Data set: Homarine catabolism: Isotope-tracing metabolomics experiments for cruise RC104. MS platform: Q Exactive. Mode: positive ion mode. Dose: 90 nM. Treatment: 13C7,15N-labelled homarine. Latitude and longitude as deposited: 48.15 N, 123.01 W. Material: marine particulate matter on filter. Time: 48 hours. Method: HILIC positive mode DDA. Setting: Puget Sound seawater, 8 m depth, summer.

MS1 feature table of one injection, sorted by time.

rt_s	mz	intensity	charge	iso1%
127	362.1803	9.4e3	-	-
127	166.1589	9.2e3	-	-
129	386.2531	4.5e4	1	24
129	310.1855	1.7e4	-	-
129	157.1334	1.6e4	-	-
129	470.3695	1.6e4	-	-
129	143.1065	1.5e4	-	-
129	145.1334	1.5e4	-	-
129	386.2014	1.3e4	-	-
129	144.1381	1.1e4	-	-
129	191.1388	1.0e4	-	-
129	106.0654	1.0e4	-	-
130	173.1283	4.5e4	-	-
130	368.1909	3.4e4	-	-
130	282.1543	3.3e4	-	-
130	324.1648	3.2e4	-	-
130	289.1277	3.1e4	-	-
130	320.2427	2.6e4	-	-
130	246.2060	2.6e4	-	-
130	318.2269	2.3e4	-	-
130	391.2084	2.0e4	-	-
130	333.2054	1.9e4	-	-
130	213.1462	1.7e4	-	-
130	348.2738	1.7e4	-	-
130	407.3108	1.3e4	-	-
130	185.1283	1.2e4	-	-
130	329.1203	1.1e4	-	-
130	313.1752	1.0e4	-	-
130	312.1800	9.9e3	-	-
130	201.0755	9.6e3	-	-
130	112.0871	9.2e3	-	-
131	414.2844	4.4e4	1	26
131	138.0912	2.7e4	-	-
131	307.1171	2.5e4	-	-
131	373.2441	1.8e4	-	-
131	392.1213	1.3e4	-	-
131	74.0606	1.1e4	-	-
131	124.0950	9.0e3	-	-
133	346.2583	1.9e4	-	-
133	98.0797	1.3e4	-	-
133	112.0507	9.0e3	-	-
133	73.0847	8.6e3	-	-
133	288.2892	8.3e3	-	-
133	234.2061	8.1e3	-	-
134	283.1383	3.7e4	-	-
134	249.1264	3.5e4	-	-
134	159.1126	1.3e4	-	-
134	159.1490	1.0e4	-	-
134	384.4023	9.6e3	-	-
136	118.1057	2.0e4	-	-
136	352.2476	1.6e4	-	-
136	245.1533	1.5e4	-	-
136	299.2001	1.1e4	-	-
136	86.0843	1.1e4	-	-
136	113.0599	9.3e3	-	-
137	263.1638	2.0e4	-	-
137	226.1071	8.4e3	-	-
139	151.0865	5.6e4	-	-
139	170.1538	2.5e4	-	-
139	396.1859	2.4e4	-	-
139	321.1667	2.3e4	-	-
139	329.1491	1.9e4	-	-
139	201.1119	1.5e4	-	-
139	199.0398	1.3e4	-	-
140	365.1947	2.3e4	-	-
141	382.1701	4.9e4	-	-
141	137.0708	3.5e4	-	-
141	139.0752	3.1e4	-	-
141	187.1439	2.8e4	-	-
141	264.1802	2.6e4	-	-
141	298.1394	2.6e4	-	-
141	402.2329	2.1e4	-	-
141	428.2637	2.0e4	-	-
141	93.0703	2.0e4	-	-
141	222.1333	1.9e4	-	-
141	342.2117	1.8e4	-	-
141	112.0759	1.6e4	-	-
141	209.1646	1.4e4	-	-
141	146.1175	1.1e4	-	-
141	203.0912	1.1e4	-	-
143	120.0808	6.6e4	-	-
143	91.0546	6.4e4	-	-
143	232.1541	6.2e4	-	-
143	95.0859	5.7e4	-	-
143	358.2218	5.2e4	-	-
143	359.2285	5.2e4	-	-
143	289.0888	4.8e4	-	-
143	360.2374	4.8e4	-	-
143	204.1228	4.4e4	-	-
143	410.2013	4.4e4	-	-
143	169.0857	4.1e4	-	-
143	402.2481	4.1e4	-	-
143	263.1386	3.9e4	-	-
143	300.1913	3.7e4	-	-
143	288.1913	3.7e4	-	-
143	258.1697	3.5e4	-	-
143	244.1541	3.5e4	-	-
143	318.2019	3.5e4	-	-
143	105.0701	3.4e4	-	-
143	246.1697	3.2e4	-	-
143	242.1748	3.2e4	-	-
143	186.1123	3.1e4	-	-
143	285.1998	3.1e4	-	-
143	256.1652	2.9e4	-	-
143	340.1598	2.6e4	-	-
143	185.1170	2.4e4	-	-
143	343.1971	2.4e4	-	-
143	416.2273	2.4e4	-	-
143	334.2218	2.3e4	-	-
143	388.2687	2.3e4	-	-
143	318.1906	2.2e4	-	-
143	306.1542	2.2e4	-	-
143	157.0858	2.1e4	-	-
143	124.0757	2.1e4	-	-
143	180.1017	2.1e4	-	-
143	352.1863	2.0e4	-	-
143	137.0960	2.0e4	-	-
143	294.1541	2.0e4	-	-
143	260.1491	2.0e4	-	-
143	430.2654	1.8e4	-	-
143	444.2587	1.8e4	-	-
143	363.1783	1.8e4	-	-
143	302.1593	1.8e4	-	-
143	117.0700	1.8e4	-	-
143	147.0803	1.7e4	-	-
143	315.1659	1.7e4	-	-
143	211.1075	1.7e4	-	-
143	272.2329	1.7e4	-	-
143	316.1750	1.7e4	-	-
143	182.1174	1.6e4	-	-
143	230.1384	1.6e4	-	-
143	366.2019	1.5e4	-	-
143	107.0494	1.5e4	-	-
143	141.0908	1.5e4	-	-
143	127.0866	1.4e4	-	-
143	460.2761	1.4e4	-	-
143	332.1699	1.4e4	-	-
143	245.1493	1.3e4	-	-
143	318.1542	1.2e4	-	-
143	115.0868	1.2e4	-	-
144	273.0731	6.7e4	-	-
144	132.1018	6.1e4	-	-
144	281.1492	5.7e4	-	-
144	166.0861	5.5e4	-	-
144	274.1645	5.4e4	-	-
144	86.0969	5.3e4	-	-
144	304.1862	5.0e4	-	-
144	101.0600	4.7e4	-	-
144	342.1754	4.6e4	-	-
144	110.0603	4.6e4	-	-
144	215.1388	4.5e4	-	-
144	345.2128	4.3e4	-	-
144	156.1018	4.3e4	-	-
144	152.0704	4.2e4	-	-
144	279.1370	4.0e4	-	-
144	123.0805	3.9e4	-	-
144	474.1635	3.9e4	-	-
144	246.1333	3.6e4	-	-
144	88.0398	3.5e4	-	-
144	354.1753	3.5e4	-	-
144	172.0966	3.4e4	-	-
144	278.1593	3.3e4	-	-
144	260.1853	3.1e4	-	-
144	83.0560	3.0e4	-	-
144	288.1800	3.0e4	-	-
144	107.0705	3.0e4	-	-
144	430.2794	2.9e4	-	-
144	326.1804	2.9e4	-	-
144	254.1594	2.9e4	-	-
144	211.1437	2.8e4	-	-
144	402.2115	2.8e4	-	-
144	98.9845	2.7e4	-	-
144	218.1384	2.7e4	-	-
144	95.0495	2.7e4	-	-
144	128.1070	2.6e4	-	-
144	374.2168	2.6e4	-	-
144	328.1597	2.6e4	-	-
144	400.2324	2.5e4	-	-
144	165.0909	2.5e4	-	-
144	218.1021	2.5e4	-	-
144	330.1906	2.4e4	-	-
144	276.1802	2.4e4	-	-
144	438.2329	2.4e4	-	-
144	211.0963	2.3e4	-	-
144	256.1387	2.2e4	-	-
144	179.0814	2.2e4	-	-
144	116.0707	2.2e4	-	-
144	272.1698	2.1e4	-	-
144	135.0804	2.1e4	-	-
144	83.0657	2.1e4	-	-
144	214.1435	2.0e4	-	-
144	260.1602	2.0e4	-	-
144	332.2061	2.0e4	-	-
144	158.0810	2.0e4	-	-
144	136.0756	2.0e4	-	-
144	200.1280	1.9e4	-	-
144	126.0550	1.9e4	-	-
144	326.1440	1.8e4	-	-
144	200.2371	1.8e4	-	-
144	184.0967	1.7e4	-	-
